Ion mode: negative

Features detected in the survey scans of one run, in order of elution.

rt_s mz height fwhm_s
175 358.032 1.6e1 5
175 165.896 5.1e0 3
176 179.048 8.1e0 3
176 113.029 3.0e0 5
177 533.146 7.5e0 3
177 105.936 3.0e0 6
177 136.871 2.0e0 5
178 102.949 2.3e1 4
178 263.846 3.0e0 4
179 472.145 2.3e1 5
179 134.874 9.6e0 3
179 100.936 5.1e0 8
179 684.881 2.0e0 4
179 158.976 1.9e1 4
180 472.136 1.1e1 5
181 322.086 1.2e1 3
181 115.918 4.1e0 4
181 388.823 4.1e0 5
181 1297.446 3.0e0 4
181 117.930 1.3e1 3
182 206.974 1.5e1 3
182 128.920 3.0e0 4
182 467.010 3.0e0 3
182 100.930 7.4e0 6
183 173.865 1.1e1 5
183 295.089 3.7e0 2
184 103.921 8.1e0 3
184 190.920 4.1e0 7
184 170.888 3.3e0 3
184 141.867 2.0e0 5
185 116.932 2.0e1 13
185 146.940 1.4e1 6
185 1091.300 3.0e0 5
186 183.016 1.8e1 7
186 165.908 5.1e0 5
187 160.899 7.1e0 3
187 161.893 4.1e0 7
187 116.928 2.0e1 6
187 229.025 6.1e0 4
189 206.973 8.1e0 5
189 101.023 1.1e1 4
189 611.155 1.0e1 6
190 654.146 1.9e1 3
191 178.980 1.2e1 3
193 385.114 3.7e1 2
193 153.022 3.5e1 4
193 146.939 1.3e1 10
193 144.037 6.1e0 4
194 429.136 2.4e1 5
195 191.040 7.1e0 3
196 514.158 3.6e1 3
196 358.029 1.8e1 5
196 102.945 1.7e1 7
196 146.943 1.3e1 4
196 162.986 9.1e0 4
196 263.863 5.1e0 5
197 306.067 8.5e0 5
197 178.981 6.1e0 5
198 917.279 1.7e1 3
198 102.950 1.7e1 6
198 162.981 7.9e0 3
198 223.073 5.1e0 2
198 115.919 5.1e0 5
198 803.089 4.1e0 3
199 134.988 1.2e1 8
200 173.876 6.8e0 4
200 206.973 1.2e1 4
200 128.929 8.5e0 3
200 117.927 4.1e0 2
201 183.021 1.3e1 5
201 1793.673 4.1e0 3
201 525.160 3.0e0 3
202 116.930 2.9e1 5
202 784.130 2.3e1 3
202 1008.209 1.9e1 4
203 1000.118 1.1e1 3
204 609.108 3.1e1 3
204 448.569 2.1e1 3
204 1343.191 1.5e1 3
204 542.981 1.2e1 6
204 121.957 1.1e1 2
204 489.030 2.3e1 3
204 1046.001 1.9e1 3
205 952.018 3.0e1 3
205 247.844 2.6e1 4
205 168.892 1.1e1 3
206 499.967 2.9e1 4
206 446.397 2.5e1 5
206 226.877 1.7e1 4
206 195.037 8.1e0 3
206 502.983 1.9e1 5
208 116.931 2.9e1 4
209 784.156 2.2e1 6
210 277.078 1.8e1 4
210 989.372 1.5e1 4
211 175.064 8.1e0 5
212 138.048 8.1e0 4
215 523.066 1.3e1 2
215 162.894 5.1e0 4
215 517.024 3.0e0 4
216 103.924 1.1e1 9
217 444.098 2.6e1 3
217 784.153 2.4e1 4
217 183.016 1.6e1 8
217 901.258 2.8e1 4
217 138.017 6.1e0 5
218 103.919 1.1e1 12
219 102.950 1.9e1 12
219 115.919 7.1e0 4
221 502.040 3.5e1 3
221 102.946 1.5e1 6
221 248.071 9.1e0 4
221 730.241 8.1e0 5
222 456.124 1.1e1 5
222 451.041 1.2e1 5
222 112.986 7.1e0 4
223 102.951 2.0e1 5
224 351.121 3.3e1 3
225 858.158 2.4e1 3
225 1135.311 2.3e1 2
225 555.059 1.1e1 4
225 738.835 1.0e1 3
225 473.103 1.2e1 4
225 859.118 7.6e0 3
225 491.175 6.2e0 3
226 161.043 1.8e1 3
227 162.985 8.8e0 4
227 686.259 5.1e0 4
227 494.104 4.1e0 4
228 464.117 8.1e0 4
228 285.130 2.2e1 2
228 583.209 1.8e1 5
228 103.923 8.1e0 9
228 785.146 6.1e0 4
228 605.142 4.1e0 4
229 389.126 3.9e1 4
229 784.155 1.3e1 7
230 862.128 3.0e1 3
230 629.958 2.9e1 3
230 401.095 1.1e1 4
230 191.034 3.8e1 3
230 1597.423 3.2e1 3
230 646.962 2.3e1 3
230 520.996 2.0e1 3
230 990.193 1.6e1 3
231 277.072 2.0e1 5
231 137.011 3.8e1 5
232 432.201 2.1e1 3
232 611.135 1.2e1 6
235 979.138 1.9e1 2
235 336.997 7.1e0 5
235 115.918 6.1e0 6
236 429.145 2.0e1 4
236 152.903 1.7e1 4
236 571.982 1.3e1 4
236 918.240 9.5e0 4
237 555.035 1.2e1 4
237 917.261 2.2e1 4
238 162.987 7.1e0 8
238 474.006 3.9e1 2
238 549.085 3.4e1 5
238 224.068 3.1e1 3
238 379.019 1.1e1 3
238 579.168 5.1e0 6
239 769.211 2.3e1 4
239 121.032 1.5e1 3
239 600.974 1.5e1 3
240 520.186 3.8e1 3
240 439.037 3.6e1 4
240 791.178 3.0e1 2
240 428.007 2.3e1 3
240 611.155 2.0e1 5
240 117.931 5.8e0 3
240 209.045 3.4e1 3
240 723.128 1.6e1 3
241 357.132 2.9e1 4
241 818.186 1.9e1 4
241 179.070 1.2e1 5
241 512.056 2.0e1 3
241 697.195 1.6e1 3
241 100.934 5.9e0 5
242 205.124 2.9e1 2
242 101.023 1.4e1 3
242 630.037 1.1e1 4
242 115.924 9.1e0 5
242 991.376 3.5e1 4
242 195.065 2.2e1 3
242 178.978 1.1e1 6
243 492.118 2.2e1 5
243 717.276 1.5e1 5
244 231.076 9.1e0 4
244 747.243 2.0e1 4
245 179.052 1.1e1 3
245 101.936 7.1e0 4
245 519.184 3.7e1 4
245 880.333 1.1e1 3
246 117.929 7.1e0 8
246 118.994 6.1e0 4
247 683.244 2.2e1 5
247 183.015 1.5e1 5
